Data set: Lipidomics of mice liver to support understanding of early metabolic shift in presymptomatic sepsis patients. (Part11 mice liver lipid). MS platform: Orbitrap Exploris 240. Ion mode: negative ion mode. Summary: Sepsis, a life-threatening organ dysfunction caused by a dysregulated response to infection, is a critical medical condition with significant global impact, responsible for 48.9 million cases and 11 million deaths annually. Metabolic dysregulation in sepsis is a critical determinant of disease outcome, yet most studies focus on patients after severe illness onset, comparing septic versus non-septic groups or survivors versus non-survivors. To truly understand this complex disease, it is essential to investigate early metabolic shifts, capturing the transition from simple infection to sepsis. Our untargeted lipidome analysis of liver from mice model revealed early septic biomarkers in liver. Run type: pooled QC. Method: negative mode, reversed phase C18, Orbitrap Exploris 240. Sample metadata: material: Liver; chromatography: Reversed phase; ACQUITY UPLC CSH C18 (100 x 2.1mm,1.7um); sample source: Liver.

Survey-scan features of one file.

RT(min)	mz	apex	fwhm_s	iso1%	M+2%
1.91	341.049	4.3e5	29	13	-
1.91	299.002	4.0e5	29	6	-
1.91	766.307	2.5e5	5	37	11
1.91	346.018	2.2e5	28	22	-
1.91	558.333	1.8e5	5	34	38
1.92	219.845	3.1e5	29	-	-
1.92	653.083	2.3e5	3	53	38
1.92	221.842	2.2e5	28	-	-
1.96	301.023	2.7e5	3	-	-
1.97	661.000	1.5e6	10	-	-
1.97	1162.163	1.5e6	8	67	52
1.97	371.066	1.2e6	4	39	31
1.97	673.026	9.8e5	8	-	-
1.97	300.026	5.3e5	4	-	-
1.97	667.115	4.8e5	8	62	-
1.97	373.045	1.8e5	2	-	-
1.98	1160.164	1.1e6	8	98	-
1.98	507.122	8.3e5	3	-	-
1.98	695.109	8.3e5	8	-	-
1.98	696.111	6.3e5	8	49	25
1.98	606.140	3.8e5	5	-	-
1.98	704.084	3.8e5	7	-	-
1.98	753.066	2.2e5	4	-	-
1.99	298.046	1.6e6	4	-	-
1.99	203.087	1.3e6	5	-	-
1.99	299.043	1.2e6	4	-	-
1.99	719.091	9.1e5	5	40	29
1.99	359.084	7.8e5	4	-	-
1.99	201.071	6.7e5	5	-	-
1.99	623.109	6.5e5	8	-	-
1.99	624.109	4.5e5	7	-	-
1.99	227.493	3.2e5	3	-	-
1.99	315.058	3.2e5	3	-	-
1.99	227.022	3.2e5	4	-	-
1.99	693.136	2.7e5	5	-	-
1.99	699.971	2.5e5	8	-	-
1.99	619.058	2.3e5	5	-	-
1.99	641.074	2.1e5	6	-	-
2.00	607.137	1.7e6	5	52	35
2.00	561.132	1.7e6	5	50	42
2.00	664.060	1.1e6	6	-	-
2.00	625.105	8.7e5	8	49	31
2.00	610.267	8.0e5	5	32	-
2.00	665.061	8.0e5	5	65	30
2.00	548.297	7.7e5	5	-	-
2.00	285.065	7.3e5	4	-	-
2.00	203.074	7.0e5	4	-	-
2.00	674.024	5.8e5	8	47	-
2.00	317.072	5.5e5	4	-	-
2.00	635.058	5.0e5	5	64	-
2.00	243.053	4.9e5	4	-	-
2.00	721.011	4.7e5	7	-	-
2.00	431.032	4.4e5	3	-	-
2.00	649.089	4.4e5	6	47	-
2.00	665.155	3.8e5	5	-	-
2.00	678.254	3.7e5	5	-	-
2.00	560.135	3.6e5	4	-	-
2.00	615.119	3.4e5	6	-	-
2.00	617.117	3.2e5	3	-	-
2.00	521.083	3.2e5	4	-	-
2.00	681.024	2.9e5	5	-	-
2.00	685.004	2.8e5	10	-	-
2.00	1122.191	2.8e5	3	-	-
2.00	1166.162	2.7e5	6	-	-
2.00	691.096	2.4e5	3	-	-
2.00	1115.243	2.2e5	6	-	-
2.00	634.052	2.1e5	6	-	-
2.00	732.039	1.9e5	5	-	-
2.01	720.010	5.9e5	8	-	-
2.01	722.009	4.5e5	8	64	49
2.01	447.063	3.3e5	6	-	-
2.01	618.057	3.2e5	6	-	-
2.01	616.119	2.7e5	4	-	-
2.01	227.497	2.4e5	6	-	-
2.01	697.018	2.3e5	4	-	-
2.03	933.337	7.3e5	3	75	-
2.03	730.039	2.7e5	8	-	-
2.03	727.103	1.8e5	3	-	-
2.04	523.062	9.0e5	5	37	36
2.04	889.369	4.4e5	3	83	-
2.04	457.191	2.0e5	3	-	-
2.05	651.175	2.6e5	3	-	-
2.06	683.006	3.8e5	5	-	-
2.06	668.032	2.2e5	5	-	-
2.06	658.003	1.7e5	4	-	-
2.07	683.076	4.5e5	5	62	54
2.07	697.974	3.5e5	5	44	-
2.07	695.976	2.9e5	10	36	-
2.07	693.035	1.6e5	5	-	-
2.08	637.052	6.0e5	5	48	39
2.08	506.325	2.4e5	4	-	-
2.08	664.084	1.9e5	3	56	51
2.10	577.085	1.4e6	4	46	27
2.10	711.071	3.3e5	5	58	35
2.10	341.049	2.5e5	5	-	-
2.11	210.950	9.6e5	6	-	-
2.11	256.955	8.7e5	6	5	-
2.11	596.010	2.1e5	4	41	69
2.11	219.845	1.7e5	5	-	-
2.12	497.093	3.3e5	3	37	-
